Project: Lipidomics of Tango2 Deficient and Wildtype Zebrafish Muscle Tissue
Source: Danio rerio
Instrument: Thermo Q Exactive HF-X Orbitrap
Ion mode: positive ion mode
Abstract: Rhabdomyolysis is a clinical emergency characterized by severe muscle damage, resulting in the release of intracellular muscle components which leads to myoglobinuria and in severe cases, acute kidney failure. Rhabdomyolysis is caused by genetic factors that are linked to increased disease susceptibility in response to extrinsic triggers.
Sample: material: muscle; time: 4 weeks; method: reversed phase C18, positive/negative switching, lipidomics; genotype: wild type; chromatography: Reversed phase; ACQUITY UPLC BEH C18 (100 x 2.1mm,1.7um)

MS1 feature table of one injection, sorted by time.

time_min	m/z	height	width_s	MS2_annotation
14.67	948.802	7.2e8	11
14.67	597.488	1.6e8	12
14.67	974.819	1.3e8	11	C63H108NO6+
14.69	808.740	1.6e8	11
14.72	563.504	2.1e8	11	C36H67O4+
14.74	886.787	3.1e9	11	TG 53:4, C56H100O6 [M+NH4]+
14.74	860.771	3.0e9	9	C54H102NO6+
14.74	924.802	1.3e9	13	TG 56:6, C59H102O6 [M+NH4]+
14.74	834.755	7.7e8	12	TG 49:2, C52H96O6 [M+NH4]+
14.74	587.504	5.9e8	11	C38H67O4+
14.74	936.802	5.0e8	9	TG 57:7, C60H102O6 [M+NH4]+
14.74	950.817	4.9e8	13	C61H108NO6+
14.74	591.535	3.2e8	11	C38H71O4+
14.74	565.520	2.8e8	9
14.74	561.488	2.4e8	11	C36H65O4+
14.74	870.759	2.4e8	12	C55H100NO6+
14.74	869.760	2.3e8	11
14.74	589.520	2.2e8	12	C38H69O4+
14.74	843.745	1.6e8	11
14.74	907.775	1.5e8	13
14.74	537.488	1.1e8	11	C34H65O4+
14.76	910.787	4.9e8	11
14.76	625.520	1.5e8	15	C41H70O5 [M+H-H2O]+
14.78	912.802	6.8e8	12	TG 55:5, C58H102O6 [M+NH4]+
14.81	976.833	1.4e8	12	TG 60:8, C63H106O6 [M+NH4]+
14.85	549.488	8.2e8	7	C35H65O4+
14.85	851.781	1.2e8	11
14.85	829.799	9.7e7	7
14.87	822.755	1.0e9	8	TG 48:1, C51H96O6 [M+NH4]+
14.87	523.472	1.8e8	8
14.90	601.519	1.9e9	13	C39H69O4+
14.90	796.740	1.2e8	11	TG 46:0, C49H94O6 [M+NH4]+
14.92	874.787	6.5e9	12
14.92	848.771	3.1e9	11	C53H102NO6+
14.92	575.504	1.8e9	11
14.94	551.504	5.2e8	8
14.96	926.817	1.0e9	19	TG 56:5, C59H104O6 [M+NH4]+
14.96	627.535	2.3e8	12
14.98	900.802	5.1e9	15
14.98	599.504	5.7e8	9
14.98	883.775	3.8e8	11	C57H102O6 [M+H]+
15.01	605.551	6.0e8	8	C39H73O4+
15.01	857.760	2.2e8	13
15.01	976.834	1.6e8	12	TG 60:8, C63H106O6 [M+NH4]+
15.03	950.818	8.1e8	8
15.03	925.806	5.0e8	7
15.03	579.535	4.2e8	8
15.03	573.488	3.7e8	9
15.07	862.787	2.5e9	12	TG 51:2, C54H100O6 [M+NH4]+
15.07	836.771	1.2e9	12	TG 49:1, C52H98O6 [M+NH4]+
15.07	563.504	6.8e8	13	C36H67O4+
15.07	978.849	1.8e8	12	TG 60:7, C63H108O6 [M+NH4]+
15.09	888.802	2.5e9	11	TG 53:3, C56H102O6 [M+NH4]+
15.09	589.520	6.5e8	12	C38H69O4+
15.09	591.535	3.7e8	12
15.09	537.488	2.6e8	12	C34H65O4+
15.09	810.755	2.0e8	12
15.12	565.520	2.6e8	12
15.12	587.504	1.3e8	9	C38H67O4+
15.12	593.551	1.2e8	9
15.12	871.776	9.9e7	11
15.14	952.832	6.5e8	13	C61H110NO6+
15.14	938.818	2.8e8	8	C60H104O6 [M+NH4]+
15.16	914.818	8.0e8	11	TG 55:4, C58H104O6 [M+NH4]+
15.16	940.833	2.3e8	9	C60H110NO6+
15.16	964.834	1.3e8	11	TG 59:7, C62H106O6 [M+NH4]+
15.16	615.535	1.1e8	12
15.23	902.818	4.1e9	13	TG 54:3, C57H104O6 [M+NH4]+
15.23	603.535	3.1e9	11	C39H71O4+
15.25	876.802	6.2e9	11	TG 52:2, C55H102O6 [M+NH4]+
15.25	577.519	3.6e9	9	C37H69O4+
15.25	629.551	1.7e8	17
15.30	850.787	3.7e9	9
15.30	551.504	1.2e9	8	C35H67O4+
15.32	824.771	7.7e8	7
15.32	575.504	5.2e8	8	C37H67O4+
15.36	928.833	1.2e9	11	TG 56:4, C59H106O6 [M+NH4]+
15.39	865.806	1.5e9	13
15.39	978.849	3.5e8	7	C63H112NO6+
15.39	633.582	1.5e8	9	C41H77O4+
15.41	838.787	7.4e8	12	TG 49:0, C52H100O6 [M+NH4]+
15.41	607.566	2.0e8	8
15.41	1004.865	1.7e8	11	C65H110O6 [M+NH4]+
15.43	954.849	6.2e8	17	TG 58:5, C61H108O6 [M+NH4]+
15.43	952.834	3.5e8	8	TG 58:6, C61H106O6 [M+NH4]+
15.45	890.818	2.5e9	13	TG 53:2, C56H104O6 [M+NH4]+
15.45	591.535	1.2e9	15
15.45	589.520	1.8e8	12	C38H69O4+
15.47	864.802	2.4e9	13	TG 51:1, C54H102O6 [M+NH4]+
15.47	866.809	4.7e8	13
15.47	563.504	1.9e8	15	C36H68O5 [M+H-H2O]+
15.50	565.520	8.3e8	13	C36H69O4+
15.50	619.566	1.2e8	12
15.52	916.834	1.1e9	12
15.52	617.551	3.2e8	12	C40H73O4+
15.52	980.864	2.8e8	15	C63H114NO6+
15.52	593.548	1.9e8	13
15.54	874.786	2.7e8	20
15.54	968.864	1.8e8	12	C62H114NO6+
15.56	942.849	7.7e8	8
